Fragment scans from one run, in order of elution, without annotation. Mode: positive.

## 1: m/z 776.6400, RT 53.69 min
BEGIN PEAKS
[758.6413,2]
[652.6271,24]
[511.3959,1]
[392.2734,10]
[390.3171,1]
[385.2485,4]
[186.0138,9]
[185.0020,26]
[184.0102,100]
END PEAKS

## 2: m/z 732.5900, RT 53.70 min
BEGIN PEAKS
[714.5800,11]
[592.2566,3]
[591.5643,100]
[394.2657,21]
[393.2869,36]
[392.2914,22]
[341.2618,5]
[340.2760,9]
[339.2681,5]
[184.0367,38]
END PEAKS

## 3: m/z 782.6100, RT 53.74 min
BEGIN PEAKS
[764.6376,11]
[723.5296,22]
[641.6147,21]
[620.6156,44]
[604.6379,11]
[602.6168,100]
[422.3412,16]
[421.3436,28]
[420.3329,17]
[390.2971,12]
END PEAKS

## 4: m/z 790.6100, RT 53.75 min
BEGIN PEAKS
[747.5273,2]
[731.5816,2]
[649.5469,13]
[605.5940,100]
[406.2819,1]
[186.0874,3]
[185.0043,9]
[184.0003,40]
END PEAKS

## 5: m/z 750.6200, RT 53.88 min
BEGIN PEAKS
[732.5307,7]
[609.5768,4]
[392.2903,6]
[390.2657,13]
[387.2629,11]
[364.2404,23]
[361.2553,3]
[186.0124,11]
[185.0290,27]
[184.0303,100]
END PEAKS

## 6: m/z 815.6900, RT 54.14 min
BEGIN PEAKS
[797.6978,22]
[796.7310,4]
[756.5515,1]
[630.5699,5]
[186.0290,6]
[185.0095,20]
[184.0132,100]
END PEAKS

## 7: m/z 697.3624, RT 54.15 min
BEGIN PEAKS
[680.3643,73]
[679.6132,24]
[641.4781,19]
[573.5104,5]
[529.4164,2]
[473.3447,2]
[340.0079,23]
[323.2821,100]
[311.2597,3]
[305.2794,17]
END PEAKS

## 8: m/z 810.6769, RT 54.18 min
BEGIN PEAKS
[792.6854,100]
[752.5555,7]
[751.5669,44]
[750.7644,9]
[669.7056,10]
[648.6331,11]
[630.6219,29]
[627.5650,5]
[625.5336,6]
[183.9812,20]
END PEAKS

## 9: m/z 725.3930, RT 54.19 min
BEGIN PEAKS
[708.4058,47]
[707.7529,23]
[666.5173,12]
[365.2509,30]
[364.2457,39]
[362.2232,9]
[361.2452,9]
[351.3331,100]
[339.9880,19]
[333.3074,25]
END PEAKS

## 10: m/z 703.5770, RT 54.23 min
BEGIN PEAKS
[685.5678,27]
[393.2617,1]
[392.2981,1]
[391.2829,1]
[390.3063,2]
[365.2385,43]
[364.2311,48]
[340.2777,14]
[339.2522,11]
[184.0262,100]
END PEAKS

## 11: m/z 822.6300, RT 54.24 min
BEGIN PEAKS
[780.6854,4]
[779.6475,18]
[764.5707,7]
[763.6095,46]
[681.6215,70]
[642.7538,4]
[639.5330,4]
[637.6577,3]
[184.9306,6]
[184.0243,100]
END PEAKS

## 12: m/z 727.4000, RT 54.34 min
BEGIN PEAKS
[710.2482,100]
[353.3193,49]
[352.3200,39]
[351.3194,74]
[341.9582,14]
[340.9710,7]
[339.9979,12]
[335.2993,12]
[334.3151,9]
[333.3228,22]
END PEAKS

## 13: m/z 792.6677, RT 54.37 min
BEGIN PEAKS
[630.6155,2]
[614.6211,4]
[612.6051,2]
[282.2780,11]
[266.2833,2]
[264.2675,100]
[252.2675,11]
[185.0761,1]
[184.0726,49]
END PEAKS

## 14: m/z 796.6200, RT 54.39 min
BEGIN PEAKS
[753.5726,4]
[737.5798,97]
[736.6240,9]
[655.5938,55]
[616.7441,4]
[615.6443,7]
[614.6667,3]
[613.5905,6]
[184.9918,6]
[184.0123,100]
END PEAKS

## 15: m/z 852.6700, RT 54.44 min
BEGIN PEAKS
[835.4739,8]
[793.5769,9]
[770.6238,5]
[721.6374,6]
[711.6808,53]
[710.6443,7]
[709.7073,4]
[653.5682,10]
[185.0247,13]
[184.0077,100]
END PEAKS

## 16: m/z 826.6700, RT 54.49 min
BEGIN PEAKS
[808.6896,10]
[783.5698,2]
[767.5784,8]
[725.6255,2]
[685.6630,58]
[641.5746,3]
[627.5650,55]
[186.0599,2]
[184.9659,8]
[184.0105,100]
END PEAKS

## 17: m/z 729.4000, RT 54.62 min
BEGIN PEAKS
[712.4389,87]
[711.6977,69]
[393.3107,46]
[392.3223,47]
[391.3039,100]
[390.3109,83]
[353.3524,69]
[352.3961,55]
[351.3762,26]
[342.0090,22]
END PEAKS

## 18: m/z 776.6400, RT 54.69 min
BEGIN PEAKS
[758.5762,8]
[652.6168,11]
[635.5959,29]
[591.5964,4]
[392.2697,42]
[390.2510,6]
[385.2331,15]
[185.9969,9]
[184.9803,27]
[184.0005,100]
END PEAKS

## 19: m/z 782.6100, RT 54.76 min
BEGIN PEAKS
[599.4995,10]
[577.5168,6]
[392.2911,3]
[391.3193,13]
[363.2882,2]
[264.2678,10]
[252.2679,2]
[184.0728,100]
[146.9813,14]
[95.0853,2]
END PEAKS

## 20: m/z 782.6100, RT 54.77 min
BEGIN PEAKS
[764.6531,16]
[723.5408,98]
[641.6409,100]
[620.6536,12]
[602.6296,28]
[599.5375,17]
[420.3536,15]
[392.3039,61]
[391.3340,23]
[184.0309,33]
END PEAKS

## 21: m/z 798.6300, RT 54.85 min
BEGIN PEAKS
[763.4932,6]
[755.5695,10]
[739.6385,52]
[738.6715,54]
[657.6447,36]
[613.6053,5]
[460.2781,5]
[459.2932,5]
[185.0742,7]
[184.0536,100]
END PEAKS

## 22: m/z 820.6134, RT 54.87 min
BEGIN PEAKS
[802.6862,13]
[761.5724,12]
[679.6259,18]
[635.6081,6]
[549.5129,6]
[460.3592,89]
[361.2551,15]
[186.0029,5]
[185.0117,8]
[184.0241,100]
END PEAKS

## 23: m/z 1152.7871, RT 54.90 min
BEGIN PEAKS
[1135.7695,2]
[1134.8104,100]
[990.7997,2]
[972.8723,11]
[828.8370,1]
[810.6715,2]
[666.7635,5]
[648.6851,27]
[630.7219,4]
[618.8392,1]
END PEAKS

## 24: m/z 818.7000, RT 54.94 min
BEGIN PEAKS
[800.7344,9]
[799.7437,5]
[759.5744,7]
[677.6572,2]
[638.7278,2]
[633.6486,2]
[434.4211,3]
[186.0098,13]
[185.0246,28]
[184.0390,100]
END PEAKS

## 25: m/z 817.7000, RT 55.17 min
BEGIN PEAKS
[799.7074,11]
[798.7424,3]
[632.6615,2]
[186.0205,6]
[185.0067,25]
[184.0326,100]
END PEAKS

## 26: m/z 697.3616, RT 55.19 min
BEGIN PEAKS
[680.1614,100]
[678.7333,5]
[641.5093,17]
[623.5461,2]
[599.5627,2]
[573.5746,6]
[339.9832,21]
[323.2789,98]
[311.3387,4]
[305.2816,18]
END PEAKS

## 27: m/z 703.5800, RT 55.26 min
BEGIN PEAKS
[685.5798,26]
[393.2654,1]
[392.3266,1]
[391.2501,2]
[390.3192,1]
[365.2287,34]
[364.2182,38]
[340.2579,10]
[339.2629,9]
[183.9914,100]
END PEAKS

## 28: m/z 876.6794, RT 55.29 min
BEGIN PEAKS
[859.6845,3]
[858.7679,2]
[817.6779,3]
[745.6649,6]
[735.6407,94]
[691.6486,8]
[603.6624,7]
[577.5681,17]
[184.9653,3]
[184.0078,100]
END PEAKS

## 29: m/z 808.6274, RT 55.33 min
BEGIN PEAKS
[790.6620,18]
[749.5777,22]
[667.6683,23]
[646.6536,9]
[628.6636,20]
[446.3376,7]
[417.3643,50]
[392.9656,5]
[392.2920,100]
[184.0506,16]
END PEAKS

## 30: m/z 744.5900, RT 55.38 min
BEGIN PEAKS
[726.5862,10]
[603.5389,100]
[504.3414,7]
[420.3083,8]
[406.3016,34]
[392.2756,17]
[378.2541,11]
[353.2706,5]
[339.2501,7]
[184.0293,94]
END PEAKS

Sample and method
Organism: Homo sapiens
Acquired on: LTQ Orbitrap Velos
Preparation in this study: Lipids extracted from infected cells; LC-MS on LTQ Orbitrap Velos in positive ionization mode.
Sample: strain: 2B4; material: cells; treatment: icSARS-CoV delta ORF6 mutant infection; time: 72 h post-infection; method: lipidomics, positive ionization, LTQ Orbitrap Velos; dose: MOI 5
Dataset: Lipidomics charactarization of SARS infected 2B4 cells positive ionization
